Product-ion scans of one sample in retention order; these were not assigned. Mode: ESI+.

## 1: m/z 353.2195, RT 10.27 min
       No.       Mass     I(rel)
================================
         1    95.0491         49
         2    99.0437         14
         3   107.0847          9
         4   109.1008          9
         5   119.0858         11
         6   159.1173         11
         7   177.1260         16
         8   187.1480          9
         9   203.1773          9
        10   213.1640         35
        11   229.1963         20
        12   231.1741         44
        13   247.2043         17
        14   253.1949         12
        15   271.2057        100
        16   272.2098         16
        17   275.2011         16
        18   289.2160         73
        19   290.2210         15
        20   299.2004         17
        21   317.2095         76
        22   318.2154         15

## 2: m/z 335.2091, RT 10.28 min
       No.       Mass     I(rel)
================================
         1    95.0499         84
         2    95.0848         22
         3    99.0439         18
         4   107.0849         18
         5   109.1012         17
         6   119.0868         22
         7   133.1021         18
         8   145.1011         18
         9   147.1166         18
        10   159.1172         22
        11   177.1277         34
        12   213.1641         58
        13   229.1943         34
        14   231.1751         50
        15   247.2037         21
        16   253.1932         19
        17   271.2064        100
        18   272.2090         27
        19   287.2012         85
        20   288.2044         33
        21   289.2153         54
        22   317.2104         77

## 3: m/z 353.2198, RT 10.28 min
       No.       Mass     I(rel)
================================
         1    95.0492         44
         2    95.0843          9
         3    99.0446         12
         4   107.0854          9
         5   109.1006          9
         6   119.0854         10
         7   159.1169         12
         8   177.1279         19
         9   187.1479          9
        10   213.1630         36
        11   229.1945         24
        12   231.1753         43
        13   247.2054         17
        14   253.1953         14
        15   271.2062        100
        16   272.2092         21
        17   275.2004         17
        18   289.2159         74
        19   290.2187         16
        20   299.2014         18
        21   317.2111         78
        22   318.2154         19

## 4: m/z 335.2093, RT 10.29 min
       No.       Mass     I(rel)
================================
         1    95.0497         77
         2    99.0444         18
         3   107.0859         19
         4   119.0860         20
         5   121.1007         16
         6   145.1010         15
         7   157.1011         16
         8   159.1165         22
         9   173.1324         17
        10   177.1286         33
        11   213.1642         51
        12   229.1946         31
        13   231.1743         51
        14   247.2078         20
        15   253.1973         18
        16   271.2065        100
        17   272.2128         21
        18   287.1990         28
        19   288.2039         15
        20   289.2161         46
        21   299.2013         15
        22   317.2113         55

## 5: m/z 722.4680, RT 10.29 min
       No.       Mass     I(rel)
================================
         1   317.2094          7
         2   335.2229         77
         3   336.2252         15
         4   353.2323        100
         5   354.2354         19
         6   370.2595         12
         7   371.2627          3

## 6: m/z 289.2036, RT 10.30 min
       No.       Mass     I(rel)
================================
         1    81.0701         26
         2    95.0487         35
         3   107.0853         41
         4   109.1005         32
         5   119.0842         41
         6   133.1019         35
         7   143.0874         24
         8   145.1003         26
         9   149.1333         24
        10   157.1029         36
        11   159.1172         29
        12   173.1323         24
        13   185.1319         27
        14   187.1478         35
        15   203.1790         35
        16   213.1632         77
        17   229.1964         33
        18   231.1756         89
        19   247.2059         26
        20   253.1947         30
        21   271.2072        100
        22   272.2081         27

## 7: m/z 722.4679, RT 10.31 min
       No.       Mass     I(rel)
================================
         1   317.2103          7
         2   335.2216         85
         3   336.2245         17
         4   337.2245          2
         5   353.2322        100
         6   354.2359         23
         7   355.2408          2
         8   370.2572         12
         9   371.2614          4

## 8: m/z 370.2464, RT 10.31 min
       No.       Mass     I(rel)
================================
         1    95.0506         18
         2    99.0441          8
         3   173.1275          4
         4   177.1248          8
         5   205.1216         10
         6   213.1611         12
         7   229.1935         11
         8   231.1750         19
         9   247.2061         10
        10   253.1978          9
        11   257.1939          5
        12   259.1681          5
        13   271.2036         51
        14   272.2075         14
        15   275.2014         13
        16   277.1797          5
        17   289.2145         84
        18   290.2229         22
        19   299.1981         15
        20   317.2096        100
        21   318.2134         18
        22   335.2211          9

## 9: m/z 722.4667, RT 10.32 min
       No.       Mass     I(rel)
================================
         1   317.2095          8
         2   335.2214         81
         3   336.2242         17
         4   337.2286          2
         5   353.2326        100
         6   354.2360         19
         7   355.2341          2
         8   370.2605         11
         9   371.2583          2

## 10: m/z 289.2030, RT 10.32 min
       No.       Mass     I(rel)
================================
         1    93.0683         25
         2    95.0482         34
         3    95.0852         23
         4   107.0857         30
         5   109.1043         26
         6   119.0855         45
         7   121.1018         30
         8   145.1014         35
         9   147.1144         26
        10   157.0981         48
        11   159.1151         48
        12   171.1180         23
        13   173.1357         25
        14   177.1238         22
        15   187.1514         37
        16   203.1775         30
        17   213.1641        100
        18   214.1665         29
        19   231.1745         70
        20   247.2058         23
        21   271.2083         93
        22   272.2026         32

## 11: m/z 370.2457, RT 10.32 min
       No.       Mass     I(rel)
================================
         1    95.0486         17
         2    99.0442          5
         3   105.0687          6
         4   177.1247          6
         5   205.1224         10
         6   213.1628         18
         7   219.1411          5
         8   229.1959          8
         9   231.1738         21
        10   247.2063          5
        11   253.1950          7
        12   271.2056         57
        13   272.2101         11
        14   273.2129          5
        15   275.2003         12
        16   289.2165         82
        17   290.2182         15
        18   299.1981          8
        19   300.2003          5
        20   317.2112        100
        21   318.2134         26
        22   335.2236         10

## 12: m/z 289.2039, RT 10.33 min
       No.       Mass     I(rel)
================================
         1    81.0703         21
         2    95.0497         37
         3    95.0863         28
         4   107.0853         38
         5   109.1014         21
         6   119.0870         34
         7   121.1005         21
         8   133.1007         24
         9   145.1019         22
        10   147.1162         34
        11   157.0990         30
        12   159.1157         40
        13   171.1134         20
        14   173.1314         38
        15   203.1810         32
        16   213.1643         91
        17   229.1972         23
        18   231.1734         79
        19   232.1774         20
        20   247.2051         24
        21   253.1941         22
        22   271.2042        100

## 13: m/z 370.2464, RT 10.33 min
       No.       Mass     I(rel)
================================
         1    95.0500         19
         2   159.1201          6
         3   177.1295          6
         4   205.1227          9
         5   213.1671         14
         6   214.1675          6
         7   229.1937          6
         8   231.1751         23
         9   243.2121          6
        10   247.2040          8
        11   253.1949          6
        12   271.2056         49
        13   272.2083         10
        14   273.2215          5
        15   275.1982         15
        16   277.1770          8
        17   289.2174         76
        18   290.2206         14
        19   299.1997         11
        20   317.2105        100
        21   318.2130         21
        22   335.2184         11

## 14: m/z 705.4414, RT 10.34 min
       No.       Mass     I(rel)
================================
         1   289.2144          5
         2   317.2108         26
         3   318.2154          7
         4   335.2216        100
         5   336.2280         16
         6   337.2160          3
         7   353.2346         21
         8   354.2386          5

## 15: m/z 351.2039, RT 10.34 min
       No.       Mass     I(rel)
================================
         1    85.0284         17
         2    95.0492         40
         3    95.0836         13
         4    99.0439         14
         5   107.0852         13
         6   109.1009         19
         7   119.0858         11
         8   121.1011         13
         9   159.1168         14
        10   177.1269         21
        11   187.1479         13
        12   213.1637         37
        13   227.1800         12
        14   229.1947         22
        15   231.1740         46
        16   247.2045         15
        17   253.1955         15
        18   271.2055        100
        19   275.2015         19
        20   289.2155         80
        21   299.2008         18
        22   317.2124         77

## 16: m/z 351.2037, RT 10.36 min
       No.       Mass     I(rel)
================================
         1    85.0287         42
         2    95.0492         41
         3   109.1011         33
         4   119.0866         14
         5   121.1008         25
         6   133.1010         16
         7   145.1009         14
         8   159.1155         21
         9   173.1336         14
        10   177.1274         20
        11   213.1647         35
        12   227.1795         19
        13   229.1949         22
        14   231.1737         54
        15   247.2060         15
        16   253.1933         15
        17   271.2047        100
        18   275.1999         21
        19   287.1995         16
        20   289.2155         75
        21   299.2018         22
        22   317.2110         79

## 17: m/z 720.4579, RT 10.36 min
       No.       Mass     I(rel)
================================
         1   317.2115          5
         2   333.2004          3
         3   335.2224         79
         4   336.2259         10
         5   351.2190         15
         6   352.2221          3
         7   353.2321        100
         8   354.2361         12
         9   368.2447          6
        10   369.2429          4
        11   370.2591         12
        12   371.2738          2

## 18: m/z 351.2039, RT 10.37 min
       No.       Mass     I(rel)
================================
         1    85.0288         82
         2    95.0495         54
         3    95.0852         33
         4   109.0651         20
         5   109.1014         62
         6   119.0851         22
         7   121.1004         41
         8   159.1162         35
         9   171.1162         20
        10   173.1322         23
        11   177.1281         30
        12   187.1474         22
        13   213.1640         45
        14   225.1629         30
        15   227.1791         32
        16   229.1940         21
        17   231.1736         54
        18   269.1913         25
        19   271.2064        100
        20   287.1992         29
        21   289.2157         75
        22   317.2109         76

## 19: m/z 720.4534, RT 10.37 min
       No.       Mass     I(rel)
================================
         1   289.2111          3
         2   315.1982          3
         3   317.2053          9
         4   333.2053          6
         5   334.2140          2
         6   335.2209         94
         7   336.2236         13
         8   351.2163         48
         9   352.2200         15
        10   353.2322        100
        11   354.2360         17
        12   368.2454         26
        13   369.2481          8
        14   370.2567         15
        15   371.2594          3

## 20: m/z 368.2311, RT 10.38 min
       No.       Mass     I(rel)
================================
         1    85.0291         23
         2    95.0496         28
         3   109.1009         26
         4   121.1007         18
         5   159.1152         15
         6   177.1227         14
         7   205.1217         12
         8   213.1642         19
         9   225.1635         13
        10   231.1713         25
        11   245.1826         18
        12   269.1895         19
        13   271.2032         43
        14   273.1818         15
        15   275.1978         13
        16   287.1977         21
        17   289.2156         92
        18   297.1883         14
        19   315.1918         21
        20   317.2100        100
        21   318.2132         12
        22   333.2059         12

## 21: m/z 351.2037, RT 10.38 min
       No.       Mass     I(rel)
================================
         1    85.0278        100
         2    95.0492         57
         3    95.0855         33
         4   107.0860         23
         5   109.0650         27
         6   109.1012         67
         7   121.1009         48
         8   133.1024         24
         9   145.1006         24
        10   159.1167         33
        11   171.1174         25
        12   173.1321         24
        13   213.1626         27
        14   225.1637         38
        15   227.1787         42
        16   231.1749         39
        17   269.1919         31
        18   271.2072         52
        19   273.1851         23
        20   287.2000         41
        21   289.2155         51
        22   317.2117         50

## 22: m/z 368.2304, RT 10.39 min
       No.       Mass     I(rel)
================================
         1    85.0280         54
         2    95.0481         41
         3    95.0842         32
         4   109.1005         68
         5   205.1209         32
         6   225.1635         24
         7   227.1781         29
         8   229.1585         24
         9   231.1755         27
        10   245.1937         29
        11   257.1497         24
        12   269.1850         45
        13   271.2041         52
        14   273.1829         43
        15   275.1879         26
        16   287.2010         58
        17   289.2153        100
        18   297.1844         26
        19   305.2164         36
        20   315.1895         51
        21   317.2112         92
        22   333.2018         33

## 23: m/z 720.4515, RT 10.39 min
       No.       Mass     I(rel)
================================
         1   315.1956          5
         2   317.2187          4
         3   317.2778          2
         4   333.2020         15
         5   334.2082          4
         6   335.2213         54
         7   336.2252         14
         8   351.2159        100
         9   352.2223         28
        10   353.2314         77
        11   354.2364         14
        12   368.2443         61
        13   369.2499         23
        14   370.2567         12
        15   371.2634          4
        16   373.1892          3

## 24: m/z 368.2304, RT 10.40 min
       No.       Mass     I(rel)
================================
         1    85.0274         55
         2    95.0510         47
         3   109.0652         33
         4   109.1001         79
         5   121.1001         46
         6   159.1170         30
         7   173.1323         35
         8   205.1228         31
         9   225.1656         30
        10   227.1785         47
        11   255.1761         27
        12   257.1537         40
        13   269.1871         44
        14   271.2017         35
        15   273.1825         37
        16   287.2044         85
        17   289.2133         54
        18   297.1841         58
        19   305.2161         38
        20   315.1964        100
        21   317.2115         54
        22   333.2013         52

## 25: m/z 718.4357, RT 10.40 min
       No.       Mass     I(rel)
================================
         1   315.1917          3
         2   317.2088          3
         3   333.2048         10
         4   334.2067          3
         5   335.2201         16
         6   351.2167        100
         7   352.2203         17
         8   353.2323         20
         9   354.2303          2
        10   368.2434         71
        11   369.2474         13
        12   370.2519          6

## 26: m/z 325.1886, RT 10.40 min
       No.       Mass     I(rel)
================================
         1    81.0714          4
         2    95.0852          8
         3   105.0726          4
         4   107.0840          4
         5   119.0840          9
         6   135.0436          5
         7   149.0981          4
         8   177.1260         30
         9   178.1306          5
        10   191.1098          5
        11   205.1220        100
        12   206.1266         13
        13   231.1364         16
        14   232.1380          4
        15   243.1723         12
        16   261.1870         36
        17   262.1924          9
        18   271.1722         10
        19   272.1685          4
        20   289.1794         35
        21   290.1866          6
        22   307.1938          4

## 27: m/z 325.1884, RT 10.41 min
       No.       Mass     I(rel)
================================
         1    95.0859         11
         2   107.0864          4
         3   119.0852          4
         4   135.0438          4
         5   137.0608          4
         6   149.1336          4
         7   159.1164          4
         8   173.1306          3
         9   177.1263         29
        10   178.1327          3
        11   191.1064          5
        12   201.1584          3
        13   205.1225        100
        14   206.1276         10
        15   231.1377         19
        16   232.1416          5
        17   243.1769          7
        18   261.1850         39
        19   262.1874          9
        20   271.1677         10
        21   289.1790         32
        22   290.1852          9

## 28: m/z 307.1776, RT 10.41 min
       No.       Mass     I(rel)
================================
         1    69.0714         12
         2    81.0739         12
         3    93.0690         19
         4    95.0553         13
         5    95.0850         32
         6    97.0611         13
         7   105.0711         16
         8   107.0873         19
         9   119.0890         14
        10   137.0620         17
        11   147.1129         14
        12   159.1162         15
        13   177.1258         80
        14   201.1554         15
        15   205.1210        100
        16   206.1282         14
        17   231.1825         12
        18   243.1736         19
        19   261.1819         29
        20   262.1863         12
        21   271.1664         13
        22   289.1894         12

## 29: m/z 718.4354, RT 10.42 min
       No.       Mass     I(rel)
================================
         1   315.1942          4
         2   333.2026         11
         3   335.2187          7
         4   351.2157        100
         5   352.2173         20
         6   353.2296         12
         7   368.2408         61
         8   369.2444         15
         9   370.2565          5

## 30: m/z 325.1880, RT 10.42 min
       No.       Mass     I(rel)
================================
         1    95.0855          7
         2   107.0856          5
         3   119.0855          7
         4   135.0433          4
         5   135.1159          4
         6   149.1325          3
         7   159.1165          4
         8   177.0903          4
         9   177.1272         34
        10   191.1060          6
        11   201.1629          5
        12   205.1222        100
        13   206.1245         14
        14   231.1369         20
        15   232.1389          3
        16   233.1865          4
        17   243.1726          9
        18   261.1837         38
        19   262.1890          9
        20   271.1682          7
        21   289.1791         32
        22   290.1811          8

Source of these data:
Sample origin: Eremophila macmillaniana
Instrument: micrOTOF-Q II
This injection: material: leaf extract; setting: eremean; phylogenetic clade: h11
Study: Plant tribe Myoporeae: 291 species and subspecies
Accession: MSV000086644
